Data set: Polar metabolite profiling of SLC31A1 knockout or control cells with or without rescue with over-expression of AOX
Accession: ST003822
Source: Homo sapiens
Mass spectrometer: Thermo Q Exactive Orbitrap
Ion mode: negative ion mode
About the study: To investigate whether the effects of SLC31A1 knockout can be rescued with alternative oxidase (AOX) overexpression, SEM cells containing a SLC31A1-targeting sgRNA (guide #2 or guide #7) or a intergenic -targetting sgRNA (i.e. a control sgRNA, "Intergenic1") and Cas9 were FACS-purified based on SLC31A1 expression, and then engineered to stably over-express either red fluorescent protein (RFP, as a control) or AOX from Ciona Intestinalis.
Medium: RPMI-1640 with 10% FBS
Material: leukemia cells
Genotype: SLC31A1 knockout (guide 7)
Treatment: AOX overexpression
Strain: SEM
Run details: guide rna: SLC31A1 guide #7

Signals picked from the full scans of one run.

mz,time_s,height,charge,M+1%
315.902,1082,1.1e5,-,-
284.959,1082,1.0e5,-,-
257.922,1082,9.8e4,-,-
403.879,1082,9.3e4,-,-
242.946,1082,8.4e4,-,-
527.830,1082,8.1e4,-,-
229.967,1082,7.6e4,-,-
825.064,1084,1.6e5,-,-
789.743,1084,1.5e5,-,-
254.930,1084,1.3e5,-,-
860.388,1084,1.3e5,-,-
138.999,1084,1.2e5,-,-
285.990,1084,1.1e5,-,-
199.956,1084,9.5e4,-,-
386.882,1084,8.3e4,-,-
115.004,1085,1.5e5,-,-
803.073,1085,7.7e4,-,-
483.874,1087,7.8e4,-,-
162.968,1087,4.1e5,-,-
127.004,1087,3.5e5,-,-
162.905,1087,2.4e5,-,-
266.929,1087,1.8e5,-,-
188.871,1087,7.8e4,-,-
188.931,1088,1.3e5,-,-
688.769,1088,7.6e4,-,-
726.752,1091,2.9e5,-,-
640.783,1091,2.9e5,-,-
746.747,1091,2.6e5,-,-
905.697,1091,1.6e5,-,-
832.716,1091,1.6e5,-,-
885.701,1091,1.5e5,-,-
799.732,1091,1.4e5,-,-
852.716,1091,1.4e5,-,-
372.894,1091,1.4e5,-,-
409.358,1091,1.1e5,-,-
246.930,1091,9.6e4,-,-
134.986,1091,8.3e4,-,-
567.803,1092,2.1e5,1,20
946.672,1093,3.6e5,-,-
620.786,1093,3.4e5,1,20
